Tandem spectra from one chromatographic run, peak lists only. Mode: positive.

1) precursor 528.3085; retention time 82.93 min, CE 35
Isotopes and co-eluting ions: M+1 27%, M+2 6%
ion 510.2142: 100 | ion 387.3981: 57 | ion 357.2907: 6 | ion 467.2072: 5 | ion 313.3835: 5 | ion 424.8293: 3

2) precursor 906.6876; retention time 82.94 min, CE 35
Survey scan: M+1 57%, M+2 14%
ion 582.5812: 100 | ion 866.5526: 34 | ion 870.9042: 24 | ion 471.4767: 20 | ion 564.8075: 15 | ion 776.4388: 14 | ion 848.7972: 13 | ion 744.1716: 9 | ion 853.4664: 9 | ion 765.8256: 9 | ion 818.3272: 5 | ion 770.6693: 5 | ion 634.2964: 4

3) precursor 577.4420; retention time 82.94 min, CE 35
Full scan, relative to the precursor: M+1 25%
ion 405.3463: 100 | ion 327.2460: 56 | ion 439.3465: 54 | ion 461.3591: 53 | ion 349.3297: 52 | ion 559.4319: 45 | ion 321.2849: 37 | ion 433.3054: 33 | ion 472.5200: 17 | ion 387.1985: 16 | ion 433.9112: 15 | ion 307.3494: 14 | ion 377.2075: 13 | ion 475.3461: 11

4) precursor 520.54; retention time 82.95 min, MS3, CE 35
ion 264.3140: 100 | ion 502.7250: 87 | ion 360.2090: 13 | ion 282.5413: 13 | ion 256.3643: 13 | ion 166.8837: 7

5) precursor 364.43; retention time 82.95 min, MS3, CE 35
ion 202.3089: 100 | ion 346.4060: 98 | ion 144.9180: 96 | ion 134.1395: 91 | ion 188.2928: 84 | ion 160.2157: 77 | ion 133.0752: 76 | ion 164.1706: 72 | ion 226.2743: 65 | ion 223.2448: 60 | ion 108.8580: 56 | ion 272.3366: 55 | ion 290.2993: 54 | ion 216.2338: 54

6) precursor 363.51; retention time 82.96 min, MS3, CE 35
ion 177.3245: 100 | ion 120.9572: 71 | ion 272.1708: 70 | ion 122.2050: 64 | ion 247.3087: 57 | ion 224.3194: 54 | ion 145.1734: 51 | ion 136.1319: 50 | ion 160.2625: 50 | ion 105.1297: 44 | ion 107.0936: 42 | ion 191.2010: 41 | ion 173.2630: 40 | ion 117.8565: 37

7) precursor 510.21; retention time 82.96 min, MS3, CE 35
ion 356.3203: 100 | ion 295.4462: 87 | ion 285.0297: 60 | ion 346.6503: 57 | ion 255.4301: 45 | ion 384.9208: 39 | ion 345.1029: 33 | ion 172.9166: 31

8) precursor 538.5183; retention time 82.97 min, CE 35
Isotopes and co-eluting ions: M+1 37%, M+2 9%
ion 520.4372: 100 | ion 502.5746: 5 | ion 521.7303: 3 | ion 529.5322: 3 | ion 394.3033: 3 | ion 490.5002: 2

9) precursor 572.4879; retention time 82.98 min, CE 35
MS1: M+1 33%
ion 439.4241: 100 | ion 327.2346: 67 | ion 440.5223: 43 | ion 328.3161: 26 | ion 411.3812: 26 | ion 383.3541: 24 | ion 299.2397: 20 | ion 355.2860: 16 | ion 384.4216: 16 | ion 412.4998: 14 | ion 300.2701: 5 | ion 555.5237: 3

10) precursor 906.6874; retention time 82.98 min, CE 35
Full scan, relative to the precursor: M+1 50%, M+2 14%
ion 888.1436: 100 | ion 582.7234: 90 | ion 564.6806: 83 | ion 329.9180: 63 | ion 888.9395: 54 | ion 862.3146: 36 | ion 689.4621: 32 | ion 606.2186: 31 | ion 801.5683: 25

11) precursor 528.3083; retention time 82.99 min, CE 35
ion 510.2557: 100 | ion 387.4057: 97 | ion 467.4132: 13 | ion 463.8043: 8 | ion 313.3845: 7 | ion 485.5150: 5 | ion 363.3206: 5 | ion 484.4255: 4 | ion 397.3923: 4 | ion 339.2309: 3 | ion 171.1418: 3 | ion 486.7465: 2 | ion 245.1731: 2 | ion 295.1641: 2

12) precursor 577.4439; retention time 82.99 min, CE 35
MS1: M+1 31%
ion 461.3367: 100 | ion 439.4801: 76 | ion 349.2797: 74 | ion 559.4499: 23 | ion 460.6987: 22 | ion 405.3544: 19 | ion 383.2057: 17 | ion 299.0350: 15 | ion 382.0468: 13 | ion 321.2552: 11 | ion 462.0045: 10 | ion 448.0184: 8 | ion 260.7269: 7 | ion 377.4047: 7

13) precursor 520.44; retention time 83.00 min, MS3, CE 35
ion 264.4030: 100 | ion 502.5480: 47 | ion 490.5678: 6 | ion 252.3221: 6 | ion 247.1933: 3 | ion 282.3970: 3 | ion 336.1921: 2 | ion 278.8421: 2

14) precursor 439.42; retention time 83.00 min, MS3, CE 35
ion 387.2680: 100 | ion 183.0708: 35

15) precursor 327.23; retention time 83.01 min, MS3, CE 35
ion 154.9713: 100 | ion 246.9250: 89 | ion 99.1203: 27 | ion 137.3663: 11

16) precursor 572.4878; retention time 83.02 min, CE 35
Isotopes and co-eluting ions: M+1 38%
ion 440.5076: 100 | ion 439.4178: 92 | ion 327.2292: 56 | ion 411.4086: 36 | ion 299.3019: 28 | ion 328.2616: 28 | ion 384.4285: 25 | ion 383.3697: 24 | ion 412.3203: 18 | ion 355.2587: 15 | ion 528.2682: 6 | ion 356.4256: 6 | ion 300.2562: 6 | ion 398.3246: 2

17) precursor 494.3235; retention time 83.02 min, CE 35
ion 476.4567: 100 | ion 183.9252: 31 | ion 412.8555: 5 | ion 191.9124: 4 | ion 462.4273: 3 | ion 432.5198: 3 | ion 329.2883: 2

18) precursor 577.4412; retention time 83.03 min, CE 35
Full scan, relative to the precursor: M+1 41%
ion 461.4515: 100 | ion 439.5076: 27 | ion 349.1840: 17 | ion 405.4692: 15 | ion 559.2491: 12 | ion 383.2214: 11 | ion 433.3550: 8 | ion 377.3865: 8 | ion 499.7929: 8 | ion 411.2129: 8 | ion 317.2942: 7 | ion 490.0406: 6 | ion 344.3915: 6 | ion 299.2772: 5

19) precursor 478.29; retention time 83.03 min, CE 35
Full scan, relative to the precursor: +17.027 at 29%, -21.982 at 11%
ion 337.2693: 100 | ion 460.2297: 47 | ion 459.5421: 7 | ion 263.1024: 5 | ion 391.3493: 3 | ion 468.9267: 3 | ion 434.1936: 2

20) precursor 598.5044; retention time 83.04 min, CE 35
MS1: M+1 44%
ion 465.4151: 100 | ion 409.4547: 63 | ion 299.2417: 56 | ion 355.2693: 35 | ion 580.6987: 32 | ion 497.2202: 26 | ion 327.2195: 24 | ion 466.9880: 16 | ion 450.6744: 13 | ion 389.1686: 10 | ion 552.5667: 10 | ion 554.1362: 10 | ion 315.2786: 9 | ion 381.3633: 9

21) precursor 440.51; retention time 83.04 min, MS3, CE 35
ion 164.9988: 100 | ion 126.9024: 59 | ion 240.3640: 52 | ion 154.9588: 48

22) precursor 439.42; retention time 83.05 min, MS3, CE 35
ion 239.2066: 100 | ion 154.6902: 34 | ion 183.2074: 34 | ion 150.9357: 19 | ion 172.8361: 10 | ion 137.0944: 8 | ion 211.0445: 8

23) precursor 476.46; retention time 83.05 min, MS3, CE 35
ion 417.4173: 100 | ion 124.2514: 33 | ion 281.5746: 9 | ion 162.9083: 3

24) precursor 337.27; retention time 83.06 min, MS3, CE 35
ion 263.2108: 100 | ion 107.0374: 81 | ion 245.6426: 69 | ion 162.9852: 68 | ion 147.0702: 66 | ion 175.4007: 37 | ion 319.4283: 35 | ion 307.0317: 21 | ion 160.9931: 20 | ion 189.1779: 18 | ion 249.4582: 17 | ion 137.1364: 13

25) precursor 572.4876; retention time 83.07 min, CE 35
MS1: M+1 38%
ion 440.4796: 100 | ion 439.3846: 67 | ion 299.3352: 66 | ion 355.3447: 40 | ion 383.4665: 37 | ion 328.3281: 36 | ion 384.3251: 27 | ion 356.4246: 19 | ion 411.3599: 17 | ion 529.0696: 9 | ion 296.1276: 7 | ion 300.2574: 7 | ion 561.8814: 6 | ion 513.2697: 5

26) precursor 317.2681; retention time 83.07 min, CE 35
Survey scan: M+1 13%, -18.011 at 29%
ion 299.1680: 100 | ion 281.1118: 50 | ion 207.9317: 21 | ion 191.7979: 4

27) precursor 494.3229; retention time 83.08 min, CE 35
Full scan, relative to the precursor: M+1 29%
ion 476.3217: 100 | ion 183.9918: 19 | ion 245.2450: 3 | ion 414.5027: 3 | ion 357.1502: 2

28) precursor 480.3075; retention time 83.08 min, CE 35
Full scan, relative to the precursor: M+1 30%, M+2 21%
ion 339.3746: 100 | ion 462.4545: 15 | ion 461.6867: 7 | ion 463.2654: 4 | ion 375.0453: 3 | ion 413.2907: 3 | ion 359.0775: 2 | ion 444.3296: 2 | ion 355.1981: 2

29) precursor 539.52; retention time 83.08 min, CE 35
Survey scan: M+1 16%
ion 521.4413: 100 | ion 479.4302: 6 | ion 381.1909: 5 | ion 349.1968: 3 | ion 495.0145: 3 | ion 309.1805: 2 | ion 417.2776: 2 | ion 251.2278: 2

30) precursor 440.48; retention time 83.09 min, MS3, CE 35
ion 211.0921: 100 | ion 221.1701: 62 | ion 155.0722: 49

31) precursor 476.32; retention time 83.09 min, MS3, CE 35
ion 417.3969: 100 | ion 433.5847: 4 | ion 162.8025: 2

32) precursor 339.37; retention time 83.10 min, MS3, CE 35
ion 265.2747: 100 | ion 120.9902: 58 | ion 247.0665: 30 | ion 134.9926: 26 | ion 167.1428: 18 | ion 191.1845: 16 | ion 163.1357: 14 | ion 165.2539: 13 | ion 123.0077: 12 | ion 149.0664: 11 | ion 109.1107: 11 | ion 321.1258: 6 | ion 151.3673: 5 | ion 150.7377: 4

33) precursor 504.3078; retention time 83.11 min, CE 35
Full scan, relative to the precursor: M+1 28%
ion 363.3207: 100 | ion 486.1259: 8

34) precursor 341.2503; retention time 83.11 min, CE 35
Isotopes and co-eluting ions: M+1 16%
ion 323.2936: 100 | ion 247.2647: 6 | ion 305.2319: 3 | ion 216.9672: 2 | ion 175.1169: 2

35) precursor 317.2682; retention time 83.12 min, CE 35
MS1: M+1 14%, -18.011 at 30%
ion 299.2166: 100 | ion 281.2550: 47 | ion 296.2812: 12 | ion 201.2350: 9 | ion 241.0520: 9 | ion 207.2180: 4 | ion 215.1341: 4

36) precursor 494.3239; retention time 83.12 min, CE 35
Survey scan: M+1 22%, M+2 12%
ion 476.3971: 100 | ion 184.0281: 25

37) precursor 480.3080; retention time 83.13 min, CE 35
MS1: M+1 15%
ion 339.4086: 100 | ion 462.3975: 7

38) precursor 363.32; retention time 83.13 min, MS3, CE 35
ion 147.1060: 100 | ion 271.2232: 98 | ion 135.1903: 56 | ion 289.4590: 54 | ion 161.1009: 50 | ion 119.1467: 45 | ion 163.1440: 40 | ion 164.9030: 36 | ion 177.0460: 33 | ion 345.5054: 31 | ion 189.1919: 30 | ion 121.0093: 29 | ion 187.2380: 29 | ion 173.1373: 28

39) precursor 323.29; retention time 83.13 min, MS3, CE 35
ion 305.2534: 100 | ion 247.3805: 45 | ion 287.3223: 33 | ion 245.2208: 33 | ion 182.9896: 20 | ion 197.0611: 15 | ion 253.2106: 14 | ion 209.0594: 12 | ion 307.3801: 10 | ion 177.2000: 9 | ion 295.1071: 8 | ion 135.0337: 8 | ion 206.9471: 8 | ion 128.9862: 8

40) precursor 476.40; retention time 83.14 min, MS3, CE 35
ion 417.4138: 100 | ion 180.7768: 2

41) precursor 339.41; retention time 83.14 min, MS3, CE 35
ion 265.3497: 100 | ion 247.1775: 35 | ion 120.9746: 23 | ion 134.8253: 22 | ion 165.3236: 15 | ion 122.7843: 15 | ion 150.8959: 13 | ion 162.9270: 13 | ion 149.1284: 11 | ion 168.3613: 10 | ion 137.0235: 9 | ion 107.0072: 6 | ion 181.1533: 5 | ion 139.1888: 4

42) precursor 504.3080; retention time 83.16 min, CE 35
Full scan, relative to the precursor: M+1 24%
ion 363.3815: 100 | ion 486.2787: 7

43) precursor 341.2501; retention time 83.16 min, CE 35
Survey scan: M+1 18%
ion 323.3046: 100 | ion 247.2336: 3 | ion 160.9673: 2 | ion 202.9979: 2

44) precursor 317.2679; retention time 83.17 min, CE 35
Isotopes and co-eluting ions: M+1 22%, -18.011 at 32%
ion 299.1610: 100 | ion 280.8242: 19 | ion 271.0823: 9 | ion 246.2195: 8 | ion 275.1008: 7 | ion 293.2725: 4 | ion 191.1405: 4 | ion 221.1143: 4 | ion 289.1116: 4 | ion 273.1463: 3

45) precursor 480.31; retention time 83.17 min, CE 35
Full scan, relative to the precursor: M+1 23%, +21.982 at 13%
ion 339.3912: 100 | ion 462.3473: 16 | ion 434.8763: 2

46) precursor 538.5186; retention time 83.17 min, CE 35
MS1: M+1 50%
ion 521.4667: 100 | ion 507.7094: 8 | ion 522.3741: 7 | ion 469.5540: 6 | ion 503.5355: 5 | ion 274.2708: 4 | ion 391.3922: 4 | ion 411.3512: 4 | ion 390.1959: 3 | ion 383.3945: 3 | ion 489.4052: 2

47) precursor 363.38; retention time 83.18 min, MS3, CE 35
ion 289.3314: 100 | ion 271.3806: 74 | ion 119.0418: 61 | ion 116.9805: 52 | ion 177.3188: 51 | ion 345.4731: 47 | ion 131.0109: 46 | ion 135.1066: 45 | ion 133.0596: 44 | ion 215.3435: 44 | ion 107.1740: 38 | ion 145.0318: 38 | ion 187.1140: 30 | ion 154.9350: 28

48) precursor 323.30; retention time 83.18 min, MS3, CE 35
ion 305.2540: 100 | ion 245.3036: 74 | ion 247.3398: 67 | ion 295.5519: 28 | ion 121.0657: 28 | ion 197.1118: 21 | ion 213.0765: 20 | ion 281.3505: 20 | ion 277.1465: 19 | ion 183.0611: 19 | ion 209.0972: 17 | ion 267.2257: 16 | ion 167.1592: 16 | ion 169.1211: 14

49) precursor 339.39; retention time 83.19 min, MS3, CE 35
ion 265.3265: 100 | ion 120.9257: 39 | ion 148.8111: 38 | ion 123.4870: 29 | ion 204.9203: 28 | ion 247.2712: 28 | ion 143.2997: 22 | ion 135.1423: 20 | ion 181.4190: 15 | ion 109.5136: 12 | ion 176.8760: 10 | ion 139.0419: 9 | ion 125.0786: 9 | ion 149.5272: 8

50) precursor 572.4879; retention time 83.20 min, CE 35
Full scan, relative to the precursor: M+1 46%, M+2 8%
ion 439.4446: 100 | ion 327.3195: 69 | ion 299.3342: 28 | ion 411.2946: 27 | ion 383.4281: 24 | ion 355.3539: 24 | ion 555.2825: 3 | ion 387.4424: 3

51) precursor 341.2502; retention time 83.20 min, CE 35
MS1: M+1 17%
ion 323.3568: 100 | ion 175.0760: 4 | ion 146.9714: 4 | ion 247.1432: 3 | ion 160.9881: 3 | ion 109.0871: 2 | ion 135.0083: 2 | ion 295.3377: 2 | ion 299.3426: 2

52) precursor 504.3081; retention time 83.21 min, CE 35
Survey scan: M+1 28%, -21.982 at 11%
ion 363.3181: 100 | ion 486.3701: 5

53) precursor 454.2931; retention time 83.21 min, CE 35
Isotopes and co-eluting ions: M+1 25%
ion 313.2850: 100 | ion 436.2651: 8

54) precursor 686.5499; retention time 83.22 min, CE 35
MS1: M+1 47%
ion 637.4975: 100 | ion 668.4857: 77 | ion 544.0753: 76 | ion 549.5427: 75 | ion 354.3172: 74 | ion 520.5115: 66 | ion 370.4393: 56 | ion 383.3895: 47 | ion 539.3467: 46 | ion 356.4177: 46 | ion 608.6389: 46 | ion 510.3630: 40 | ion 655.3480: 35 | ion 651.1164: 34

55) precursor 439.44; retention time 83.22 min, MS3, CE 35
ion 211.0125: 100 | ion 239.3682: 89 | ion 155.1389: 76 | ion 377.0739: 19

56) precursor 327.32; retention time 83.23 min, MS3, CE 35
ion 155.0672: 100 | ion 95.0140: 22 | ion 98.9963: 14

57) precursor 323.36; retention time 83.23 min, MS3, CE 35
ion 305.4051: 100 | ion 223.1822: 55 | ion 163.0151: 34 | ion 287.4608: 27 | ion 226.9271: 26 | ion 247.0276: 26 | ion 183.0766: 21 | ion 281.1228: 20 | ion 195.3074: 19 | ion 171.1102: 19 | ion 157.1587: 18 | ion 109.0442: 16 | ion 104.9851: 14 | ion 168.7297: 13

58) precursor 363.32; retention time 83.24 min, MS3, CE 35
ion 289.4642: 100 | ion 130.8744: 99 | ion 133.1169: 80 | ion 173.0992: 79 | ion 271.1335: 79 | ion 187.0847: 70 | ion 191.3034: 64 | ion 109.1849: 56 | ion 163.1377: 43 | ion 203.1878: 42 | ion 247.4160: 40 | ion 175.1200: 40 | ion 161.1175: 38 | ion 189.1528: 36

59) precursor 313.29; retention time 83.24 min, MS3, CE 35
ion 257.3164: 100 | ion 108.8941: 35 | ion 123.2061: 22 | ion 136.9501: 19 | ion 209.3570: 13 | ion 164.7115: 12 | ion 221.2642: 12 | ion 150.9774: 10 | ion 96.9987: 9 | ion 120.9829: 7 | ion 95.0812: 7 | ion 142.8044: 6 | ion 144.9124: 5 | ion 103.1016: 4

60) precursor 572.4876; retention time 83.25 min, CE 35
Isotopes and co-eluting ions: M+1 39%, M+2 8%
ion 439.4958: 100 | ion 327.3240: 99 | ion 383.3829: 45 | ion 411.4221: 30 | ion 299.3129: 30 | ion 387.3087: 8 | ion 361.2762: 4 | ion 518.0092: 2 | ion 456.1238: 2

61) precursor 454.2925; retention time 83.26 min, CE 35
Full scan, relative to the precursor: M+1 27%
ion 313.2920: 100 | ion 436.3553: 9

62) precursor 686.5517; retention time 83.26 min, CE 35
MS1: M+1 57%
ion 566.5709: 100 | ion 544.4036: 73 | ion 383.2784: 49 | ion 668.4005: 40 | ion 369.2601: 39 | ion 285.2683: 32 | ion 355.3940: 21 | ion 655.0865: 20 | ion 296.2441: 19 | ion 469.2798: 11

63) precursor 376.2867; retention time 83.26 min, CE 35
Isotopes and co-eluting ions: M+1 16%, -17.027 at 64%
ion 341.0716: 100 | ion 330.3313: 66 | ion 332.7103: 60 | ion 359.1956: 59 | ion 300.3625: 28 | ion 237.2973: 27 | ion 329.2298: 26 | ion 250.8829: 25 | ion 246.2730: 23 | ion 265.2401: 20 | ion 367.3560: 19 | ion 185.8607: 18 | ion 335.2258: 18 | ion 180.1101: 17

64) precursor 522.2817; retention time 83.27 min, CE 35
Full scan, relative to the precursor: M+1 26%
ion 337.3806: 100 | ion 504.3022: 19 | ion 503.3963: 9 | ion 265.2104: 6

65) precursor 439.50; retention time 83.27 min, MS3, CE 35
ion 155.1447: 100 | ion 210.9827: 44 | ion 135.0296: 43 | ion 375.4721: 27 | ion 126.9912: 27 | ion 122.8718: 20 | ion 182.9525: 16

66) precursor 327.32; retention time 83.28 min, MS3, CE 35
ion 155.2059: 100 | ion 99.0225: 14

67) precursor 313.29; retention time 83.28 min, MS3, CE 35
ion 257.3054: 100 | ion 239.1692: 46 | ion 109.0577: 23 | ion 123.1066: 20 | ion 94.9550: 19 | ion 221.2602: 12 | ion 110.9504: 9 | ion 165.5025: 9 | ion 124.9167: 9 | ion 136.9495: 8 | ion 116.9779: 6 | ion 96.7828: 5 | ion 98.7412: 4 | ion 151.1464: 4

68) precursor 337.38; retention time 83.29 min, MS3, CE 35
ion 107.0320: 100 | ion 120.8542: 77 | ion 175.1731: 61 | ion 101.0163: 38 | ion 157.2516: 35 | ion 245.1772: 34 | ion 193.0046: 31 | ion 162.8456: 30 | ion 195.0042: 28 | ion 262.9393: 24 | ion 123.0511: 22 | ion 137.2518: 21 | ion 109.0028: 18 | ion 147.0563: 15

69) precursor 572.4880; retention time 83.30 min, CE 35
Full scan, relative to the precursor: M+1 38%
ion 439.4826: 100 | ion 327.2614: 82 | ion 411.4537: 45 | ion 383.3291: 43 | ion 299.3604: 23 | ion 355.4202: 22 | ion 554.1551: 3 | ion 514.4343: 2 | ion 441.2142: 2 | ion 555.2337: 2

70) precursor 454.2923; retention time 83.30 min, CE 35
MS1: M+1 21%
ion 313.2611: 100 | ion 436.3294: 10

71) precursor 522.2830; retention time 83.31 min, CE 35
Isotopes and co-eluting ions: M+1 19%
ion 337.3503: 100 | ion 504.0864: 24

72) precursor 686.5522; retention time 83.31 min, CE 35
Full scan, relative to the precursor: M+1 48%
ion 637.7432: 100 | ion 668.5916: 88 | ion 677.3865: 83 | ion 355.3734: 69 | ion 553.0552: 61 | ion 549.4540: 52 | ion 473.4954: 43 | ion 521.5548: 40 | ion 566.6122: 39 | ion 651.7215: 35 | ion 310.1555: 34 | ion 637.1102: 30 | ion 235.1603: 30 | ion 652.6854: 24

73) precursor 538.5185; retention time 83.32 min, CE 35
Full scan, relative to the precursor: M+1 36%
ion 521.4466: 100 | ion 409.3690: 11 | ion 497.0515: 8 | ion 503.5341: 6 | ion 391.4825: 6 | ion 453.7195: 5 | ion 511.5074: 5 | ion 340.3149: 5 | ion 498.0490: 5 | ion 485.9808: 4 | ion 335.7889: 4 | ion 360.6906: 4 | ion 414.2675: 3 | ion 500.8466: 3

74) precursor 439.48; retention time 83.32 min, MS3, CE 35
ion 239.0926: 100 | ion 155.0398: 51

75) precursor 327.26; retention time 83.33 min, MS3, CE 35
ion 155.1286: 100 | ion 95.2152: 93 | ion 185.8427: 13 | ion 213.2970: 8 | ion 220.1404: 8

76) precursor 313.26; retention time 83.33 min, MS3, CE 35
ion 257.2321: 100 | ion 239.0826: 47 | ion 109.0264: 24 | ion 137.0018: 20 | ion 94.9887: 16 | ion 165.1348: 15 | ion 122.9383: 9 | ion 151.0460: 8 | ion 102.9409: 8 | ion 221.1582: 7 | ion 195.1706: 7 | ion 159.4103: 4 | ion 191.1172: 4 | ion 117.0875: 3

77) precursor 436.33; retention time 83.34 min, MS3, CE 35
ion 390.4845: 100 | ion 392.9192: 98 | ion 313.2259: 38 | ion 391.6814: 23 | ion 269.0938: 18 | ion 418.1736: 10

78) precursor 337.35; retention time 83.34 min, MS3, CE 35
ion 263.2478: 100 | ion 175.1759: 45 | ion 120.9468: 38 | ion 132.7145: 37 | ion 245.3295: 31 | ion 135.2089: 29 | ion 109.1153: 26 | ion 161.2368: 24 | ion 319.1248: 23 | ion 151.3096: 20 | ion 206.9929: 19 | ion 186.7374: 18 | ion 189.1483: 15 | ion 163.0613: 12

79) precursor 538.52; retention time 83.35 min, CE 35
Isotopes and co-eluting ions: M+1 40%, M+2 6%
ion 520.5063: 100 | ion 452.3992: 3 | ion 502.6553: 3 | ion 516.2378: 2 | ion 492.5552: 2 | ion 494.5850: 2

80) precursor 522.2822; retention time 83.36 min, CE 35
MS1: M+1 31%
ion 337.2728: 100 | ion 504.3035: 13 | ion 503.6580: 6

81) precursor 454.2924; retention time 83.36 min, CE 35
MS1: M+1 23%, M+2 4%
ion 314.3912: 100 | ion 313.3417: 70 | ion 437.2646: 9 | ion 436.2512: 5

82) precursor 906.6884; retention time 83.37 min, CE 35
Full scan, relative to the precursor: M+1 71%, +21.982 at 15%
ion 582.6835: 100 | ion 564.7694: 61 | ion 827.6132: 51 | ion 588.5750: 38 | ion 888.2396: 25 | ion 768.5595: 25 | ion 744.4145: 23 | ion 594.5699: 18 | ion 845.3466: 17 | ion 747.7096: 14 | ion 772.1276: 12 | ion 378.0406: 11 | ion 567.5648: 10 | ion 499.7508: 9

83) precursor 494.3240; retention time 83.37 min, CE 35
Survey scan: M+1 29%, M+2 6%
ion 477.5009: 100 | ion 476.3983: 94 | ion 183.9669: 33 | ion 185.0427: 2

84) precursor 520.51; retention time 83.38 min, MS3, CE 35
ion 264.3163: 100 | ion 502.6302: 84 | ion 292.3777: 10 | ion 282.3893: 9 | ion 211.5130: 8 | ion 327.5585: 6 | ion 490.3884: 5 | ion 236.1444: 3

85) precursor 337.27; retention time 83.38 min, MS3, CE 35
ion 188.9797: 100 | ion 263.2535: 74 | ion 149.1408: 71 | ion 147.1242: 65 | ion 175.2267: 58 | ion 122.8060: 47 | ion 319.3653: 38 | ion 110.8587: 33 | ion 161.1451: 32 | ion 176.9659: 30 | ion 96.9408: 30 | ion 107.1941: 28 | ion 243.2659: 27 | ion 213.2891: 23

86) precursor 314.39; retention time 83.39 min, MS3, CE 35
ion 258.3238: 100 | ion 109.1345: 40 | ion 124.2689: 34 | ion 103.2280: 17 | ion 99.7829: 15 | ion 137.1149: 15 | ion 140.6721: 11 | ion 239.0753: 11 | ion 122.7900: 10 | ion 138.1246: 10 | ion 110.2549: 9 | ion 240.2801: 8 | ion 132.1298: 7

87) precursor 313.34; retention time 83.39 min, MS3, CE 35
ion 257.2898: 100 | ion 221.3963: 26 | ion 239.1754: 22 | ion 191.3461: 12 | ion 137.0098: 12 | ion 164.8999: 8 | ion 109.3534: 6 | ion 199.7483: 6 | ion 123.1027: 6 | ion 139.1676: 6 | ion 112.9261: 5 | ion 162.6687: 5 | ion 163.3686: 4 | ion 124.8827: 3

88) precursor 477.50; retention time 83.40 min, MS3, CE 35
ion 418.3964: 100 | ion 459.3129: 30 | ion 417.3969: 27 | ion 401.1408: 18 | ion 331.2493: 16 | ion 264.9569: 13 | ion 203.7022: 12

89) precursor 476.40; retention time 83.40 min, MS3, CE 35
ion 417.4435: 100 | ion 418.3785: 15 | ion 358.3276: 3

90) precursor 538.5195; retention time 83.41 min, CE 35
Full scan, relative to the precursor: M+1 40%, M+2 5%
ion 520.4211: 100 | ion 485.8200: 8 | ion 521.5396: 7 | ion 399.3860: 5 | ion 400.6863: 5 | ion 252.1857: 4 | ion 488.4041: 4 | ion 465.8168: 3 | ion 240.2745: 3 | ion 297.0468: 3

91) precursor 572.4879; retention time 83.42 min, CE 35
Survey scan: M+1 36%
ion 439.4340: 100 | ion 440.3818: 53 | ion 327.2473: 42 | ion 328.3425: 23 | ion 411.4205: 20 | ion 383.4072: 19 | ion 384.3945: 15 | ion 356.3073: 13 | ion 412.2502: 10 | ion 300.2211: 9 | ion 554.7043: 8 | ion 377.7252: 3 | ion 508.1137: 2 | ion 419.1739: 2

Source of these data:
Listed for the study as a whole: food metagenome, blank sample
Instrument: LTQ-FT (Thermo Fisher Scientific)
This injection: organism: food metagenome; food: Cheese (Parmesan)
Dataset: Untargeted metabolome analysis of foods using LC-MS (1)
